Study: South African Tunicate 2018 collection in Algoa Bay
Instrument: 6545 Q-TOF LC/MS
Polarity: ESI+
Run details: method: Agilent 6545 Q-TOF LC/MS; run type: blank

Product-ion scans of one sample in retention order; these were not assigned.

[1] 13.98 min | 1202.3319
73.0477:53 147.0666:86 157.0849:52 221.0823:426 222.0902:49 231.8047:48 281.0500:548 282.0539:74 295.1063:177 341.0127:128 355.0709:839 356.0717:192 357.0696:94 369.1244:102 370.3428:56 415.0337:81 429.0885:772 430.0896:383 431.0837:43 503.1046:461 504.1063:200 565.0709:39 577.1212:86 578.1181:102 652.1423:92 667.4769:35 725.1553:110 945.8560:43 950.2141:32 1164.1705:36 1180.2036:33 1185.3073:143 1186.3052:136 1187.2971:141 1196.1136:57 1202.3314:999

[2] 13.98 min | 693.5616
311.2915:243 313.2971:162 621.4087:44 675.4192:33 693.5645:999

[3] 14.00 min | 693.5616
59.0599:21 117.0908:49 131.0677:29 177.1140:13 311.2957:37 364.2178:24 396.3933:82 455.3258:17 614.2868:27 635.3811:16 661.9043:11 693.5633:999

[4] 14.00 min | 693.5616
59.0485:92 130.0859:44 311.3006:19 612.6306:5 623.4251:24 650.5809:22 693.5638:999

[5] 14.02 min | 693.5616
57.0321:110 74.0968:69 109.0998:164 122.1047:46 131.0322:88 179.1423:41 279.2326:24 365.2436:156 409.2953:19 620.3782:23 693.5641:999

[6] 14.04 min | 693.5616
87.0446:371 140.0418:40 142.9366:999 273.1326:210 322.2725:206 570.3074:357

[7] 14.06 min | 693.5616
177.1109:39 341.1181:28 467.3500:23 494.4613:36 676.6890:43 688.9880:12 693.5629:999

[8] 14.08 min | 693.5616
89.0588:204 344.3153:30 421.3769:27 437.4074:104 441.2647:112 649.4912:27 678.6746:62 693.5628:999

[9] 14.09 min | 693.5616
93.0681:214 107.9669:66 173.0170:181 217.1344:150 311.2945:173 429.3691:169 601.3719:25 693.5580:999

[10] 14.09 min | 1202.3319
107.1466:83 221.0843:549 281.0489:205 295.1017:139 296.1015:72 355.0681:515 356.0668:94 357.0719:151 369.1209:46 371.1004:47 418.0334:41 429.0877:931 430.0887:365 431.0814:146 445.1219:110 503.1139:119 503.5278:41 504.1053:223 505.0969:48 577.1229:84 585.4337:50 726.1496:96 993.9583:73 1013.4833:40 1014.9980:87 1129.8346:52 1151.6079:32 1170.2708:43 1171.2794:56 1173.1271:61 1185.3186:46 1186.3052:48 1187.0911:82 1187.2936:33 1188.3020:56 1202.3314:999

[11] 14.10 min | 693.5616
89.0589:131 133.0846:200 455.8085:37 570.3101:25 623.5236:101 693.5638:999

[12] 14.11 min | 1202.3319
73.0447:75 221.0847:431 221.2451:33 222.0921:146 281.0480:164 282.0467:66 295.1021:112 297.1046:70 341.0170:231 355.0711:502 357.0682:88 358.0634:46 429.0891:814 430.0996:162 463.4080:194 503.1079:477 504.1077:227 505.1120:164 577.1273:122 578.1238:68 725.1522:62 726.1539:58 802.1832:69 856.5979:51 866.7682:92 873.1925:106 911.9563:68 1170.2565:97 1171.2729:44 1185.2971:58 1186.3121:173 1187.3055:68 1187.3359:50 1188.3074:87 1194.5017:38 1202.3314:999

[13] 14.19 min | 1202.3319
100.1122:72 147.0658:92 207.0294:135 208.0333:66 221.0850:735 222.0843:85 222.1440:69 233.0276:52 275.1811:48 281.0512:406 282.0514:401 295.1028:386 296.1086:74 326.9622:55 336.1242:56 341.0171:168 342.0148:99 355.0709:999 356.0693:327 357.0659:191 369.1199:183 415.0333:245 417.0274:108 429.0880:520 430.0858:308 431.0988:81 432.0807:130 503.1055:263 504.1093:79 505.1178:64 577.1248:42 634.2889:62 833.4067:104 945.4073:34 967.7984:38 1181.2219:35

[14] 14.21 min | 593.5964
107.9639:352 133.0875:169 293.2798:141 309.3258:647 310.3076:141 310.3316:181 327.3328:498 328.3394:999 404.2212:326 477.2656:147 503.3166:154 539.4150:282 551.2800:199 551.5471:279 552.5549:190 576.2736:83 577.5328:50 593.5925:901

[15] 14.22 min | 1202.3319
73.0476:122 147.0646:138 148.0665:159 207.0312:401 221.0828:925 222.0835:237 223.0872:121 267.9988:149 281.0502:999 282.0543:350 283.0464:304 295.1043:436 296.1056:127 297.0998:65 341.0180:415 342.0181:157 355.0686:764 356.0710:326 357.0634:100 369.1256:57 370.1205:127 371.0959:65 371.1218:138 400.9799:148 401.9825:63 415.0366:264 417.0352:102 429.0874:608 430.0894:265 431.0852:134 432.0800:65 489.0545:79 503.1048:114 504.1083:110 505.1118:243 684.9960:75

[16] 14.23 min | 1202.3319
57.0687:181 73.0466:243 147.0641:316 207.0284:164 221.0817:572 222.0855:186 223.0798:118 281.0511:999 282.0491:289 283.0421:108 295.1053:346 296.1031:61 326.9669:57 341.0155:428 342.0179:153 343.0121:74 355.0684:744 355.8822:47 356.0691:367 357.0592:107 369.1179:209 373.0922:49 415.0365:116 416.0520:39 417.0372:48 429.0887:871 430.0908:320 431.0903:81 461.2730:45 503.1055:186 504.1108:94 505.1014:67 549.0159:58 573.4455:69 651.1362:42 977.8998:41

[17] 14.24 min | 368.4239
89.0590:315 282.2748:157 309.1043:149 309.1351:18 368.4277:999

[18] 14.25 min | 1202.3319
153.0517:100 207.0315:108 221.0864:289 279.1687:125 281.0496:106 283.0461:353 284.1691:34 295.2717:58 297.1023:233 341.0158:440 355.0694:836 371.1209:422 429.0872:321 430.0876:441 431.0833:194 436.1849:200 461.1042:115 503.1051:611 504.1128:209 506.1029:491 577.1242:205 652.1419:110 886.0251:85 1183.2388:79 1185.3087:168 1185.6538:66 1186.3239:112 1187.1611:481 1187.2828:123 1191.2848:89 1191.8960:104 1202.3290:999

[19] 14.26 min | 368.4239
89.0590:401 126.1289:131 133.0837:146 191.1797:467 197.0565:133 197.0722:51 269.2559:86 368.4248:999

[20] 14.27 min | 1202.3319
147.0665:52 221.0834:617 281.0497:140 282.0543:108 341.0140:75 355.0668:973 356.0761:94 357.0574:81 369.1153:151 371.1264:86 412.3307:65 415.0309:143 429.0891:999 430.0884:419 443.1332:140 503.1068:301 505.0965:81 577.1248:98 606.4186:117 651.1674:120 815.2170:65 956.4789:51 961.6284:98 964.0598:317 1004.9808:155 1069.7317:61 1171.2758:37 1172.2709:92 1183.5747:107 1185.8296:283 1187.3105:71 1189.1622:40 1189.2877:134 1190.1091:38 1197.0250:37 1202.3302:428

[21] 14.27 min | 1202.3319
147.0663:703 148.0639:171 184.0734:176 207.0285:55 221.0844:999 222.0849:300 223.0807:80 261.1050:85 281.0504:801 282.0502:222 283.0457:93 295.1010:541 296.1009:68 297.0999:137 341.0161:311 342.0211:78 343.0206:124 355.0359:93 355.0699:439 356.0691:285 357.0691:476 369.0528:77 369.1224:280 373.2386:55 415.0367:172 429.0892:347 430.0881:133 431.0952:95 503.1053:362 504.1107:180 523.3700:57 607.5576:128 618.2170:57 776.3613:104 914.4162:92 1104.4945:114

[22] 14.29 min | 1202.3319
223.0803:821 267.0000:170 281.0505:999 281.0845:31 281.1570:41 355.0698:568 356.0673:742 369.1179:968 415.0168:269 429.0874:256 430.0889:731 503.1091:710 504.1075:567 579.1181:104 725.1617:191 958.9126:509 1134.3848:135 1165.4951:208 1169.6382:125 1186.5872:76 1202.3333:461

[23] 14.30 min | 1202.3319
221.0904:130 281.0500:232 295.1041:389 295.8409:95 355.0714:467 357.0682:248 357.3916:53 429.0883:999 429.7066:50 430.0947:297 431.0836:82 503.1083:472 579.1359:276 725.1613:55 795.9064:61 946.9365:34 994.9476:39 1152.0137:149 1181.1136:237 1186.3119:150 1187.1139:78 1195.6516:199 1198.6198:281 1202.3228:193

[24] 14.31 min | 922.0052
178.1224:42 551.4258:121 570.5153:101 622.5494:219 651.9200:73 719.8561:73 730.3657:52 746.5601:145 779.6178:181 831.5803:56 837.4537:19 916.0249:360 918.4131:137 922.0051:999

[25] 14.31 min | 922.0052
89.0612:142 319.1117:47 451.9651:144 613.5951:250 631.3495:203 638.5938:128 642.5813:159 647.4912:183 664.5392:276 755.5051:208 790.0049:33 873.3483:36 922.0085:999

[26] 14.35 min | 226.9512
62.0641:293 86.0965:687 90.9765:999 154.9929:444 161.0773:44 169.1147:680

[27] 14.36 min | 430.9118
67.0146:177 89.0584:999 90.9757:187 103.0368:708 133.0867:882 158.9635:742 159.9689:647 226.9526:661 226.9721:98 285.1419:136 345.1026:249 350.1101:246 385.2362:32 415.2575:46

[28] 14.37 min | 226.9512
66.0330:260 86.0964:207 90.9755:999 126.9736:106

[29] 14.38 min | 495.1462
57.0723:307 64.9772:421 89.0587:145 109.1026:123 149.1321:434 226.9497:280 241.0807:89 351.2625:86 384.8407:113 429.1523:185 495.1471:999

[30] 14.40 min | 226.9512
62.0606:649 90.9775:999 91.2552:54

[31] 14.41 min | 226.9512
72.0797:114 90.9763:999 91.4074:37 201.1252:79

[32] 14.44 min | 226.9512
58.0643:999 67.0544:726 98.0590:493 98.0973:815

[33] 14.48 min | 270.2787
71.0828:31 87.9766:180 100.0703:80 100.1116:67 164.8747:104 199.1130:171 256.2614:73 270.2809:999

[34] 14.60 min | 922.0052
184.0697:311 526.2120:19 536.7708:70 814.0168:58 858.5031:274 878.5072:151 922.0019:999

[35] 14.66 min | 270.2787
57.0703:275 58.0660:296 126.0515:589 186.1268:473 197.1320:119 243.2096:343 270.2751:999

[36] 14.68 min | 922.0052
262.1204:233 329.7704:66 358.9453:175 405.1229:72 486.9945:192 497.1308:170 553.7917:52 579.2875:39 581.0787:245 634.3917:61 674.9281:43 675.9840:85 707.2084:42 922.0065:999

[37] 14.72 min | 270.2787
58.0643:203 116.9640:269 270.2809:999

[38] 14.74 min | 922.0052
626.1910:51 878.5112:17 899.9727:51 907.0309:34 922.0016:999

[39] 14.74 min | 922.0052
184.0681:84 283.0223:179 631.1097:148 641.5627:55 805.3748:118 922.0073:999

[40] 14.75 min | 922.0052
121.0839:711 165.1646:273 261.1582:332 267.0034:97 430.9033:76 440.1517:162 474.9385:169 480.4522:98 543.9579:157 565.9611:377 566.9465:136 657.9630:54 677.9623:357 678.9728:113 679.0690:46 789.9878:670 790.0526:59 922.0088:999
